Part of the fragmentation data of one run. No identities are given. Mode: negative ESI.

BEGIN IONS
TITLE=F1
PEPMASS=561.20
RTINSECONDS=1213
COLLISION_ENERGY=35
203.20 20
453.84 9
466.25 13
471.84 27
498.14 27
498.85 33
507.80 8
515.64 34
542.74 100
543.88 57
545.02 27
545.84 10
552.02 17
553.44 13
END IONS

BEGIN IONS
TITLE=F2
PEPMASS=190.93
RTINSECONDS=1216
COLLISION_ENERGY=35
146.86 100
END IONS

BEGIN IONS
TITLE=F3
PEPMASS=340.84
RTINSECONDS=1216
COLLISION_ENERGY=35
242.18 6
250.90 14
288.34 8
294.77 30
296.92 100
305.09 5
312.91 20
323.02 27
328.61 5
332.54 5
340.57 10
END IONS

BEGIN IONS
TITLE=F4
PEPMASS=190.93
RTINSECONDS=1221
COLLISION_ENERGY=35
111.15 4
146.87 100
END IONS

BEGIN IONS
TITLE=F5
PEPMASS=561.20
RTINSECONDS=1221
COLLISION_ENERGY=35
481.00 8
488.11 26
514.74 100
515.78 7
516.61 33
517.22 6
529.43 75
537.68 43
542.74 77
543.35 5
552.20 7
END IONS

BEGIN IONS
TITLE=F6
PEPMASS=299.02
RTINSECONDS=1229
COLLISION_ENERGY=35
253.07 100
255.07 10
281.01 13
284.06 4
END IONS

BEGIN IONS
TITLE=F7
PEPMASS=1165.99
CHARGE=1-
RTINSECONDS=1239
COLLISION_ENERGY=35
906.00 13
1005.95 100
END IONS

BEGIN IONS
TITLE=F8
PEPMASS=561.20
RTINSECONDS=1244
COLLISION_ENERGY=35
412.88 16
515.01 10
542.92 100
END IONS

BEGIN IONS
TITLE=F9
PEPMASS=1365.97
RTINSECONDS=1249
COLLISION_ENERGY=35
1206.13 100
END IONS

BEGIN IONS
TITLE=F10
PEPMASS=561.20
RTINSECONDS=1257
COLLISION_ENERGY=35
414.74 37
446.79 19
469.87 12
489.11 46
499.69 56
504.88 57
514.68 49
515.80 20
517.48 40
529.45 51
542.80 100
544.00 13
552.28 66
554.02 56
END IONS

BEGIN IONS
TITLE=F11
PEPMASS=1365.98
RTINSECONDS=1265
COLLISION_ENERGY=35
471.64 100
END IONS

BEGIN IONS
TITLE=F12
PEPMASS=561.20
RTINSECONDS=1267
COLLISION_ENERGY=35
456.07 13
470.41 64
482.37 25
512.93 14
514.98 15
516.58 53
520.42 71
528.86 41
532.41 9
542.02 15
543.02 100
543.66 9
545.09 22
552.01 69
END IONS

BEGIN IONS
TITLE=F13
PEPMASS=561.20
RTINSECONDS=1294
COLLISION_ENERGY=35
393.32 7
482.87 29
492.66 13
495.16 15
507.94 7
514.89 85
516.09 69
517.62 7
519.40 15
528.73 34
529.75 17
537.76 17
543.14 100
560.95 12
END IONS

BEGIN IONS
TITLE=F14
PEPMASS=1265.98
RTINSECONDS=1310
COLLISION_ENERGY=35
397.30 11
887.98 5
1006.18 12
1106.05 100
END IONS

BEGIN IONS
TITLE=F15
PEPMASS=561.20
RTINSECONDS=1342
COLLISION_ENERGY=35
472.88 8
497.81 14
500.48 49
502.95 26
509.23 16
514.78 100
515.79 8
516.70 10
517.92 11
541.63 22
542.57 17
544.29 50
551.13 4
552.11 49
END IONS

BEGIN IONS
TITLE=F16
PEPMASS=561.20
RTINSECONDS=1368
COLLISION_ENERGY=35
226.98 14
409.88 14
492.82 12
497.02 15
498.75 13
514.78 14
516.06 15
521.18 27
531.33 17
543.97 12
548.05 14
551.16 18
552.82 100
560.91 43
END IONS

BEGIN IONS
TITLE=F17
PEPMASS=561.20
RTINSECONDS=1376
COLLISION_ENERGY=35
304.22 7
415.68 13
469.12 11
498.75 37
514.96 100
517.15 16
524.85 12
525.98 19
530.68 19
537.89 34
538.54 20
542.90 10
545.74 11
552.29 14
END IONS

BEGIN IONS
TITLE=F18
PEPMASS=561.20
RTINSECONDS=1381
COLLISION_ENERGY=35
332.76 7
361.83 18
415.08 22
499.92 14
507.95 51
515.03 6
517.14 6
529.71 16
537.78 57
542.83 66
544.04 9
547.10 62
552.26 100
END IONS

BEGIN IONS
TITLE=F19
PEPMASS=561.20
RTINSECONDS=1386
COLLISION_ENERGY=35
486.98 15
492.81 14
511.77 37
514.95 75
518.11 59
522.77 100
532.71 45
538.08 69
542.42 56
END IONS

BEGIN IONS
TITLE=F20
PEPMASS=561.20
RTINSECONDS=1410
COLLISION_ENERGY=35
294.94 27
463.16 23
492.70 12
501.88 31
510.76 22
514.87 15
515.90 18
517.31 12
526.26 16
529.88 49
542.69 53
543.58 100
552.83 59
554.00 11
END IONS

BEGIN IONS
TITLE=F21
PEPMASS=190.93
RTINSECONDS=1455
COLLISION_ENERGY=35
146.88 100
173.03 6
END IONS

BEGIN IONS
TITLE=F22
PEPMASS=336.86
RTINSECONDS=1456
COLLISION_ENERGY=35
190.89 58
261.21 6
263.09 9
291.00 68
292.92 100
319.06 22
321.81 14
327.87 16
END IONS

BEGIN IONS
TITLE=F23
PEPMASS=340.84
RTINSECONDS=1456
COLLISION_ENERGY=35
265.03 8
271.16 7
294.88 35
296.87 100
297.58 5
322.92 40
END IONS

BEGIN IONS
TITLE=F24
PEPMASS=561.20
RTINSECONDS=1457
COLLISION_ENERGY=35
424.07 40
468.71 22
479.97 25
496.81 15
499.45 41
514.48 28
515.42 41
516.15 53
517.05 27
520.75 28
531.52 15
542.91 51
543.79 19
551.64 100
END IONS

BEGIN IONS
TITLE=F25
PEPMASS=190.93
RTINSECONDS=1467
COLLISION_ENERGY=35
146.92 100
END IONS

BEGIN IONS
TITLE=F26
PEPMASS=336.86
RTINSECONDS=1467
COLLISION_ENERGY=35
190.92 43
291.14 4
292.82 100
END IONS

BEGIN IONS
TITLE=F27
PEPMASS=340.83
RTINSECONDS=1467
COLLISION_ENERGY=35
294.91 44
296.83 100
322.94 23
340.99 11
END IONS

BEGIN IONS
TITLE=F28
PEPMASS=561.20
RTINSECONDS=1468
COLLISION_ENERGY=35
346.93 9
470.93 36
486.86 49
487.88 15
502.62 16
506.91 17
514.86 28
515.57 17
517.60 35
519.67 41
524.72 45
529.02 100
543.87 19
552.90 36
END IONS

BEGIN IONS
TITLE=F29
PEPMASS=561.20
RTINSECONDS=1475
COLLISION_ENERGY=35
286.98 14
304.27 21
456.71 51
459.01 20
486.97 12
500.21 14
504.04 9
514.83 59
516.98 7
537.94 96
538.71 22
543.01 100
544.08 31
551.51 34
END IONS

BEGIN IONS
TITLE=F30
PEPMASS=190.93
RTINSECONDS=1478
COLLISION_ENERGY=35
146.91 100
END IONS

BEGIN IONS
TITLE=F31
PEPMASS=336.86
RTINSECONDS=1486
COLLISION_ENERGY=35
102.95 6
190.91 25
196.97 6
262.84 14
269.07 10
288.95 6
290.96 21
292.93 100
293.68 11
318.00 5
319.88 13
END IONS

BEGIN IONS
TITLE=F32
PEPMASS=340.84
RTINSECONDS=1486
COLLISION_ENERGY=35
294.84 43
296.91 100
310.16 4
314.11 7
322.91 46
END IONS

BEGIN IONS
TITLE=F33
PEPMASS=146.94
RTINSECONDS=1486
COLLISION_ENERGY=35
102.80 100
END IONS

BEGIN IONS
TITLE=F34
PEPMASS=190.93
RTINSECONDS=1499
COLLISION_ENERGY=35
146.88 100
END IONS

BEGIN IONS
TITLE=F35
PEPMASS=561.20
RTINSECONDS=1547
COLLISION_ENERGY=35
415.02 13
426.64 15
487.80 31
490.31 11
495.83 9
499.47 12
512.91 35
514.84 100
529.37 32
538.39 71
539.70 57
543.53 65
546.67 39
560.86 38
END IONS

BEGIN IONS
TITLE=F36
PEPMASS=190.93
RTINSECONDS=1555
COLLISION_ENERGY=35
146.83 100
173.03 12
END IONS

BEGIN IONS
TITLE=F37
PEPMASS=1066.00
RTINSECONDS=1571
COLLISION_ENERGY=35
806.42 12
906.13 100
END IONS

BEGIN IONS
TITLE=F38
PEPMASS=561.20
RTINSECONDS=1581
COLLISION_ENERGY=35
425.35 16
464.77 28
472.38 71
486.87 35
491.25 100
492.84 52
514.72 44
526.00 10
532.86 15
537.99 89
542.94 63
543.62 37
END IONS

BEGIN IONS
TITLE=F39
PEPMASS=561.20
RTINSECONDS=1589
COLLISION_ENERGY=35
286.13 29
296.98 35
488.73 23
514.75 64
515.56 82
517.65 90
530.55 24
532.79 44
537.43 26
538.47 87
542.75 100
543.42 51
544.13 47
561.21 42
END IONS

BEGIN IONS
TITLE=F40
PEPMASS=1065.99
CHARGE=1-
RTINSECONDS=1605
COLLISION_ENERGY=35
805.97 4
905.91 100
1047.48 10
END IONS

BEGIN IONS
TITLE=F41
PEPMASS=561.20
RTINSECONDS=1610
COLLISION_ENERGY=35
416.00 5
463.06 6
471.79 14
477.92 20
507.78 37
514.97 33
515.89 7
521.44 6
532.80 19
537.61 100
542.86 41
543.84 32
551.88 10
552.60 11
END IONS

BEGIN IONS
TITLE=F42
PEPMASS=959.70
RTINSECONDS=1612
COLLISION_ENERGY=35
913.54 100
940.88 45
END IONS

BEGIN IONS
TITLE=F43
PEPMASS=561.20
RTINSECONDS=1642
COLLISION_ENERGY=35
297.27 13
433.02 34
448.17 35
457.69 10
490.37 66
493.03 9
499.88 36
514.86 45
516.85 11
538.36 50
539.39 18
542.94 100
544.24 63
546.33 30
END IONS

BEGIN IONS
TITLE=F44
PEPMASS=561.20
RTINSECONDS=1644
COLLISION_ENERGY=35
486.82 80
492.77 10
496.86 15
497.96 12
514.85 23
515.75 32
518.51 12
531.88 57
532.52 23
533.73 39
534.98 9
542.97 100
543.98 25
552.43 60
END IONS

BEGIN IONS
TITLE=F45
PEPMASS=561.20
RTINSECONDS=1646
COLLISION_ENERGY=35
383.13 28
406.14 13
468.97 23
472.11 8
486.68 19
496.86 21
498.83 38
515.07 52
517.63 91
528.46 48
538.29 31
542.69 100
543.49 16
551.70 72
END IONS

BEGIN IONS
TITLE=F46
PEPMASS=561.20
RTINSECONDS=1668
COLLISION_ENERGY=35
337.78 11
357.92 9
500.32 67
514.91 100
516.01 12
525.97 7
528.56 29
537.46 11
538.30 25
542.13 75
543.39 58
546.75 22
551.83 29
552.85 31
END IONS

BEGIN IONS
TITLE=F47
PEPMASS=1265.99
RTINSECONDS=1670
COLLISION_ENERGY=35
1105.98 100
END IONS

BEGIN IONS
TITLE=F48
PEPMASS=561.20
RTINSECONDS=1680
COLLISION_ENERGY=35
337.14 14
504.95 6
514.89 100
517.75 73
527.71 47
532.80 15
END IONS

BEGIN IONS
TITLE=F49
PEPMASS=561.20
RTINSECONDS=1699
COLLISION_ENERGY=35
351.85 41
404.81 7
439.89 7
470.79 7
493.01 37
515.19 19
517.62 17
528.96 19
531.14 11
538.20 100
542.94 52
545.52 13
552.10 52
560.84 13
END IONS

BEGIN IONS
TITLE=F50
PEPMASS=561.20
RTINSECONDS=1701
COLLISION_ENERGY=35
322.48 11
352.06 12
440.93 9
473.44 31
486.55 23
496.90 31
514.93 26
515.59 6
517.93 11
520.18 14
529.32 20
537.91 12
543.30 100
561.14 9
END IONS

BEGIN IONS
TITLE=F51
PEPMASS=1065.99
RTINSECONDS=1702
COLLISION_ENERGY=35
407.08 4
710.30 6
906.01 100
END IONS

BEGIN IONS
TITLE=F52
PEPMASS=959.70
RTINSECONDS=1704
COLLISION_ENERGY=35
890.56 100
END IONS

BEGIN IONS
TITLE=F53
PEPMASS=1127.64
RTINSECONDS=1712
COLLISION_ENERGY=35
1074.52 100
END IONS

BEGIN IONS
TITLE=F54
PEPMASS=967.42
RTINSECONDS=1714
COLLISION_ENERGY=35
806.16 94
807.19 37
904.85 53
920.80 100
949.50 50
955.50 24
END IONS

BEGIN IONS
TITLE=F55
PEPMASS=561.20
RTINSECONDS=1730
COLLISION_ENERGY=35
514.92 100
542.79 41
END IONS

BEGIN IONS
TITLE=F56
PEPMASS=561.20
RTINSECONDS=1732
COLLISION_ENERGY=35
471.73 11
473.06 9
477.13 9
490.20 4
497.12 35
500.95 20
504.86 4
514.92 55
516.65 7
524.01 16
533.36 7
543.42 60
551.63 25
552.36 100
END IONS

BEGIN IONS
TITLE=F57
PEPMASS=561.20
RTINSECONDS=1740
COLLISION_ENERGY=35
430.88 5
439.64 28
492.94 31
504.62 14
514.86 100
515.77 15
538.20 24
542.91 36
END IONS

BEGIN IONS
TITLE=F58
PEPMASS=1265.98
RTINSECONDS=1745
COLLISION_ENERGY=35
1005.99 5
1105.90 100
END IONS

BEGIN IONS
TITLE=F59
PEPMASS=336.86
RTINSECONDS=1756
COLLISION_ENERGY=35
146.87 7
190.95 77
262.81 7
292.85 100
END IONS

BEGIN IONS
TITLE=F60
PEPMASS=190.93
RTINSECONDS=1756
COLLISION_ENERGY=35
146.90 100
END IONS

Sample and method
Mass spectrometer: LTQ-FT (Thermo Fisher Scientific)
Sample: blank injection
Project: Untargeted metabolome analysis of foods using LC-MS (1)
